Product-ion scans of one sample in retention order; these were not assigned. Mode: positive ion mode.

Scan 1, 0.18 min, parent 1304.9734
m/z	intensità
109.1012	12
372.9117	7
558.9199	7
602.0333	8
622.0116	6
647.9488	6
683.9508	25
684.2696	7
684.9873	6
685.9657	18
701.0123	6
701.8444	7
701.9588	100
702.9690	18
703.9596	42
704.9543	9
705.9634	6
711.9478	16
713.9482	9
714.0097	6
761.3233	8
911.2881	11
944.8258	9
1018.4473	7
1127.7124	7
1133.8838	6
1188.9840	12
1304.9760	16

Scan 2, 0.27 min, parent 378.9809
m/z	intensità
94.9312	14
122.9188	5
141.0524	6
155.0293	9
170.9950	5
173.0396	5
175.1173	5
190.9084	8
190.9577	10
191.9425	13
193.9517	5
196.8565	8
206.8834	9
208.9714	100
209.9770	12
210.9687	7
212.8489	5
214.8617	5
222.9900	24
247.9127	9
248.8972	19
250.9019	6
271.9834	5
274.1037	6
319.8793	5
336.9538	6
343.1134	5
365.1342	5

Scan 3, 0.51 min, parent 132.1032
m/z	intensità
85.0545	8
86.0979	100
87.0855	4
87.1015	10
97.0649	12
99.0054	6
101.0576	7
128.9589	5

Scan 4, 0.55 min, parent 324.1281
m/z	intensità
86.0968	54
87.1000	4
132.1011	100
133.1052	10

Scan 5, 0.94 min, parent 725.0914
m/z	intensità
104.0698	86
105.0807	16
110.0252	9
143.0314	10
243.0068	8
280.8875	7
290.1093	7
294.3035	8
325.9719	7
353.0781	7
379.9865	8
382.6539	7
383.0780	7
451.5424	8
473.0879	9
494.4234	7
539.9989	10
560.0199	15
582.0222	8
594.1876	9
597.9254	7
609.8572	7
622.0270	100
623.0339	15
624.0378	8
625.8999	8
683.9755	8
701.9781	17

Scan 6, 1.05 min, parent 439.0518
m/z	intensità
120.9570	25
128.9642	23
130.9765	28
132.9588	78
144.9573	23
144.9946	37
148.9528	43
159.0128	26
172.9934	28
174.9667	28
175.0017	19
189.9841	29
190.9650	25
190.9999	20
193.0143	20
200.9854	30
202.9984	100
214.9997	24
217.0151	41
218.9913	23
221.0114	96
245.0085	26
246.9891	45
257.0469	28
261.0031	56
262.0129	23
287.0552	32
301.0379	38

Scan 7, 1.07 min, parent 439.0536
m/z	intensità
90.9469	16
132.9624	65
136.0618	100
144.9920	19
148.9540	19
156.9919	16
159.0137	15
163.0043	15
174.9709	17
188.9841	21
190.9668	19
203.0023	58
205.0020	29
206.9521	22
214.9953	21
216.9814	19
217.0145	20
221.0100	70
233.0066	27
234.0182	15
245.0088	35
246.9921	33
250.0059	19
261.0019	30
268.1039	57
287.0174	15
301.0310	20
303.0428	17

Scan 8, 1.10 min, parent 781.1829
m/z	intensità
160.0978	7
207.9952	6
250.0024	10
267.0014	7
268.1063	12
276.9894	6
278.0007	8
320.0252	7
322.0220	76
323.0226	13
324.0256	29
338.0393	26
339.0371	18
340.0328	100
341.0368	30
342.0330	11
424.0970	20
438.0712	30
439.0751	6
452.0869	27
453.1005	6
457.0768	12
514.0881	31
515.0851	8
516.0851	6
588.1118	12
589.1208	20
590.1245	7

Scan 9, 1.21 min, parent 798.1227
m/z	intensità
115.0493	4
116.0539	4
160.0757	100
161.0779	15
177.1009	24
178.1054	9
413.5002	3
540.0256	3
622.0256	25
623.0421	6
642.3074	3

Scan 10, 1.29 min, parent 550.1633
m/z	intensità
108.9621	6
120.0804	24
176.0153	48
178.0121	10
179.0225	7
189.9926	6
190.9881	6
192.0099	13
211.0218	9
220.0042	32
222.0196	31
223.0218	15
238.0168	34
239.0235	6
255.0024	10
321.0710	7
323.0843	10
339.0776	35
340.0776	12
343.0959	6
365.0769	7
366.0782	9
367.0738	33
368.0734	10
384.0850	13
385.0865	100
386.0835	26
387.0827	19

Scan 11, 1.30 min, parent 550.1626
m/z	intensità
91.0562	8
120.0808	34
124.9556	8
145.9641	8
153.0776	9
176.0146	54
177.0175	8
178.0153	8
192.0061	14
204.0068	7
220.0056	22
222.0204	34
223.0204	22
237.0181	8
238.0154	67
255.0085	17
294.0255	7
312.0756	8
321.0649	13
339.0799	50
340.0798	12
367.0749	46
368.0718	11
383.0870	9
384.0853	11
385.0845	100
386.0869	31
387.0880	16

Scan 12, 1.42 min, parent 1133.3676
m/z	intensità
110.0315	4
152.0571	60
153.0570	7
199.2341	5
284.0987	100
285.0996	16
286.0972	4
567.1890	11

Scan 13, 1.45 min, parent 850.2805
m/z	intensità
131.0470	5
152.0558	100
153.0595	17
232.0463	5
233.1531	5
276.0136	6
279.0445	6
282.0417	6
283.7909	6
284.1011	52
285.0973	7
286.0428	6
357.0345	7
359.0285	5
359.2546	6
375.0340	5
437.0961	5
469.0573	5
487.1161	6
561.9554	5
567.1855	7
590.2490	5
594.9877	5
622.0508	6
627.0845	5
659.1819	6
763.8760	5
847.9343	7

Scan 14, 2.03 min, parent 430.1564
m/z	intensità
109.0223	11
111.9651	8
115.0366	13
119.0381	11
123.8402	13
136.0609	100
136.9295	8
137.0673	26
147.0761	8
170.9903	8
178.0930	8
199.9645	8
211.9044	9
214.0430	8
229.0154	11
236.8689	8
236.9913	8
250.9971	10
268.1082	17
269.1073	8
270.0998	9
271.1498	8
277.0388	8
295.0854	10
298.1124	8
305.9911	8
306.8717	8
335.9518	8

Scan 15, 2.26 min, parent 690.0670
m/z	intensità
149.0260	6
228.9371	8
347.1516	8
349.9617	6
357.8992	6
362.4386	5
374.9223	6
393.9771	7
404.3170	6
448.8636	6
458.9411	9
472.9150	7
474.9798	7
477.9767	6
510.3151	6
533.9619	7
539.9832	7
540.0167	17
542.0326	6
558.0081	6
569.6268	6
621.7534	7
622.0253	100
622.1947	6
623.0311	22
624.0410	12
629.5167	6
671.2177	6

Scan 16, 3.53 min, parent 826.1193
m/z	intensità
146.0611	3
188.0707	34
189.0731	3
205.0967	19
622.0295	100
623.0309	15
624.0322	3

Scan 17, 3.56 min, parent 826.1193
m/z	intensità
188.0705	43
189.0736	5
205.0967	19
622.0292	100
623.0305	14

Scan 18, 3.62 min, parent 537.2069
m/z	intensità
118.0649	4
126.0570	3
144.0796	6
146.0597	16
159.0912	4
170.0584	4
188.0702	100
189.0738	18
190.0728	5
205.0962	18

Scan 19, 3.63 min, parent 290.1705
m/z	intensità
81.0426	13
85.0639	10
86.0950	12
87.1005	10
111.0067	11
117.0779	11
129.0191	11
129.1037	11
136.0750	11
138.0206	20
139.9380	11
140.0757	12
147.0592	10
147.9503	10
150.0192	24
155.1140	12
156.0298	14
164.0690	16
168.0670	20
173.1259	16
182.0807	31
188.0667	11
192.0655	100
200.0913	12
210.0777	26
219.1421	13
228.0827	14
246.0950	13

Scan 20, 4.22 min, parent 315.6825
m/z	intensità
105.0319	15
110.0722	11
111.0577	12
112.0890	18
113.0732	14
116.0699	19
117.0220	13
120.0396	11
129.1025	14
132.0446	16
145.0640	11
149.0649	13
151.0614	12
159.1146	23
163.0357	19
167.9397	12
174.0722	14
187.0907	20
202.1014	15
211.0689	14
231.0768	17
232.1112	12
233.1352	15
255.0963	15
259.1190	53
277.1304	100
284.1135	21
302.1261	13

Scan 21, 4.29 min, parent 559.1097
m/z	intensità
107.0518	4
135.0429	6
145.0271	14
163.0391	100
164.0427	12
302.9945	4
330.9906	9
363.0184	5
373.0002	3
378.9883	7
391.0128	5
409.0222	17
410.0217	3
411.0233	3
427.0300	5

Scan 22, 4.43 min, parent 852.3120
m/z	intensità
101.0737	17
125.0557	17
129.1086	12
142.0853	24
147.0433	34
160.0981	31
163.1014	11
174.8389	15
207.0643	56
211.1380	12
230.1108	12
239.0996	15
261.0702	18
297.1964	14
322.1413	12
367.2430	12
369.1157	12
380.1068	13
437.1053	100
437.2250	12
438.1044	36
439.1123	17
561.2678	12
597.8478	12
653.4465	11
744.3456	12
757.9855	15
852.3008	22

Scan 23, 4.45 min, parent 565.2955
m/z	intensità
126.0554	18
129.1026	52
143.1227	16
148.0460	12
154.0495	16
171.0754	25
179.0408	14
186.1224	28
189.0865	54
197.1218	11
200.1390	14
202.0865	14
213.0863	37
217.0800	39
230.1136	100
231.1177	21
243.1464	15
254.1485	12
283.1809	11
285.1410	15
326.1807	13
329.1822	18
331.1294	14
344.1949	28
356.2245	18
457.2766	18
458.2869	11
542.3699	13

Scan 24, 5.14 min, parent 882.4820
m/z	intensità
102.0516	1
124.0859	1
155.1263	1
173.1264	1
217.0878	1
259.0890	1
267.1626	1
271.0591	4
315.1892	1
428.0976	1
430.9037	1
433.1141	1
487.5948	1
518.2713	1
591.9800	1
661.3333	1
685.5474	1
774.0823	1
849.9334	1
864.4667	3
865.4822	1
866.4597	1
878.4554	2
879.4608	4
880.3611	1
880.4591	4
880.8553	1
882.4823	100

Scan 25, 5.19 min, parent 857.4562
m/z	intensità
171.1152	48
189.0878	21
199.1069	45
212.1058	28
217.1198	36
219.1357	43
228.1324	29
299.1355	31
341.2195	21
380.1911	38
398.2031	37
415.1830	28
485.2281	24
504.2522	22
529.2266	21
614.3239	29
616.3253	72
617.3242	26
626.3563	22
642.3291	30
667.4788	21
677.3561	22
690.3589	21
698.8549	27
707.6035	21
734.3860	26
848.9700	23
857.4587	100

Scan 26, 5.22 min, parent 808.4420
m/z	intensità
87.0987	23
129.1011	20
136.0757	28
169.0950	21
187.1432	20
199.1824	39
227.1702	45
233.1302	100
234.1321	20
261.1233	57
263.1333	20
266.1259	23
362.1692	44
378.2038	24
475.2568	31
493.2651	82
494.2740	25
526.7991	21
562.3120	41
562.8221	19
564.2975	28
610.8380	23
678.3484	23
742.4159	19
743.4214	23
772.4402	35
799.4382	25
808.4409	36

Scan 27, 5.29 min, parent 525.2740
m/z	intensità
102.0570	9
115.0890	8
119.0497	7
129.1016	7
136.0755	100
137.0778	18
173.0930	54
174.0919	9
183.1490	26
201.0867	31
211.1449	19
232.1387	7
233.1258	10
268.1660	8
270.1678	11
295.1762	20
295.6766	10
305.1591	10
343.7024	25
344.2054	11
379.2078	10
382.2415	8
424.2649	7
425.2487	8
442.2760	23
443.2821	7
492.2901	14
521.3232	8

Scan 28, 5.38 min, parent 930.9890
m/z	intensità
120.0802	8
129.0989	6
199.1087	6
212.1024	18
217.1326	14
219.1329	21
245.1290	13
246.1355	7
281.1246	8
299.1342	18
346.1752	9
370.2075	8
380.1919	10
398.2030	16
415.1901	8
485.2367	8
616.3290	39
617.3344	15
618.3340	6
676.2894	6
808.4337	9
821.9237	12
822.4216	16
865.4370	10
865.9424	7
921.9853	6
922.4847	7
930.9883	100

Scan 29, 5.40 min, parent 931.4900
m/z	intensità
120.0801	17
171.1128	14
212.1021	16
217.1338	16
219.1344	17
245.1253	20
268.1276	9
281.1252	16
299.1331	35
300.1325	15
317.0592	13
380.1908	16
398.2014	17
415.1871	13
460.2367	29
485.2267	11
616.3303	41
617.3327	18
729.3795	10
772.8959	10
789.3653	12
807.9227	16
808.4261	15
812.9250	9
821.9232	23
822.9165	10
857.9543	10
931.4893	100

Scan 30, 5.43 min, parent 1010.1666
m/z	intensità
110.0720	85
111.0752	13
120.0826	20
130.0629	12
159.0916	50
175.1090	22
181.1086	37
183.1488	14
209.1019	73
210.1097	13
233.1272	22
253.0920	11
306.1183	23
318.1456	14
324.1304	58
325.1326	12
942.5115	11
955.7920	11
959.1644	19
960.1389	14
966.8997	12
991.3943	15
991.6617	16
1003.1671	13
1005.6625	13
1005.9037	12
1006.3941	11
1010.1617	100

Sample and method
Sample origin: Solanum tuberosum
Mass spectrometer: maXis Impact
Sample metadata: treatment: raw (unprocessed); strain: Atlantic; flesh color: White; material: potato tuber; method: C18 reversed-phase, positive polarity, maXis Impact
Project: Potato Metabolites - C18-LC-MS/MS - Positive Polarity
